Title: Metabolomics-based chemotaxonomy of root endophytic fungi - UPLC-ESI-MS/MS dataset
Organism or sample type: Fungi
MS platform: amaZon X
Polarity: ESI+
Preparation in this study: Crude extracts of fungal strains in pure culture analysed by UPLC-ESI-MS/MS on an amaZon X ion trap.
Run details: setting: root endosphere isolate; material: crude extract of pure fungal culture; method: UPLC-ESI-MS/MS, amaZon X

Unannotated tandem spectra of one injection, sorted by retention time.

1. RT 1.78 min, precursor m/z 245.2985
m/z 120.0919 | 49; 144.1621 | 12; 184.9729 | 11; 187.1467 | 9; 207.1237 | 14; 209.8939 | 9; 211.8660 | 10; 214.9465 | 13; 217.1075 | 25; 221.8672 | 10; 225.1508 | 100; 225.8301 | 14; 226.0978 | 16; 227.0988 | 29.

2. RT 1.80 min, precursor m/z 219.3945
m/z 113.0803 | 39; 119.9590 | 38; 121.1363 | 38; 173.0219 | 33; 175.1753 | 100; 177.1254 | 32; 184.1469 | 40; 189.0389 | 70; 191.0043 | 73; 194.1475 | 52; 199.0663 | 69; 200.0552 | 32; 200.9471 | 53; 216.2247 | 42.

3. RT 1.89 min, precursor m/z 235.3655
m/z 131.1429 | 31; 147.1063 | 40; 159.1160 | 100; 175.0580 | 94; 176.0777 | 83; 185.0606 | 44; 189.1097 | 99; 189.9488 | 42; 191.1315 | 53; 203.0713 | 68; 205.0467 | 39; 207.0129 | 64; 216.0743 | 36; 219.0147 | 35.

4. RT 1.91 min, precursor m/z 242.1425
m/z 109.0531 | 7; 122.0228 | 4; 181.0534 | 5; 182.1484 | 9; 182.9767 | 5; 187.0843 | 4; 205.1166 | 4; 206.1642 | 10; 217.1359 | 3; 221.7975 | 4; 222.1280 | 25; 223.0769 | 19; 224.1786 | 100; 228.0219 | 5.

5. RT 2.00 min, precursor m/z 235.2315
m/z 131.1006 | 34; 147.1164 | 35; 157.0936 | 71; 159.1221 | 65; 175.1197 | 69; 185.0552 | 43; 189.1171 | 100; 189.9366 | 34; 191.2006 | 93; 193.0324 | 48; 203.1126 | 85; 207.0980 | 45; 217.0313 | 43; 219.0397 | 40.

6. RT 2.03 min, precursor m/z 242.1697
m/z 122.0528 | 6; 125.0468 | 4; 166.0052 | 6; 180.1930 | 5; 181.0587 | 3; 182.0537 | 6; 205.0897 | 6; 206.2072 | 18; 212.1158 | 5; 222.1279 | 20; 223.0171 | 32; 224.1401 | 100; 225.0298 | 7; 229.0900 | 6.

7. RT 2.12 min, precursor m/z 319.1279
m/z 188.9654 | 5; 211.0672 | 27; 219.0114 | 29; 231.0013 | 20; 241.0769 | 8; 249.1534 | 5; 261.0650 | 5; 265.0895 | 11; 267.0397 | 10; 283.0760 | 53; 299.1288 | 39; 300.0602 | 14; 301.0790 | 100; 302.1206 | 15.

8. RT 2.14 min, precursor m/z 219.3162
m/z 121.0623 | 65; 154.0844 | 68; 170.9136 | 54; 188.8975 | 55; 191.0034 | 82; 193.7914 | 44; 199.2119 | 99; 199.9473 | 58; 200.9828 | 100; 201.2439 | 74; 203.0021 | 44.

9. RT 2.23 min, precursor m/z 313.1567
m/z 109.1201 | 31; 219.0472 | 100; 219.9460 | 35; 237.1474 | 32; 239.9098 | 30; 252.1390 | 29; 253.0715 | 33; 255.0258 | 31; 257.1397 | 56; 293.1166 | 42; 294.0814 | 96; 295.0971 | 84; 295.9778 | 47; 306.3233 | 34.

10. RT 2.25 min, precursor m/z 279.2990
m/z 121.0822 | 25; 135.1251 | 16; 149.0367 | 34; 163.1416 | 25; 181.0288 | 18; 208.1018 | 38; 218.9890 | 100; 220.0247 | 46; 234.0537 | 25; 235.1417 | 16; 259.0945 | 27; 260.0858 | 20; 261.0869 | 22; 263.0551 | 20.

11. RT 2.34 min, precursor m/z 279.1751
m/z 135.0718 | 32; 163.0776 | 21; 167.0349 | 28; 177.0092 | 18; 181.0375 | 35; 191.0961 | 19; 203.0854 | 18; 208.0839 | 40; 209.2055 | 17; 219.0340 | 100; 259.0458 | 36; 260.2611 | 24; 261.1172 | 27; 263.0169 | 19.

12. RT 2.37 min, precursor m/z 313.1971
m/z 136.0288 | 31; 201.0338 | 37; 205.1680 | 33; 215.0368 | 31; 219.0181 | 84; 239.1584 | 32; 239.9595 | 36; 243.2709 | 49; 257.2435 | 54; 293.1515 | 100; 294.1617 | 41; 295.1183 | 41; 295.9771 | 65; 296.2403 | 48.
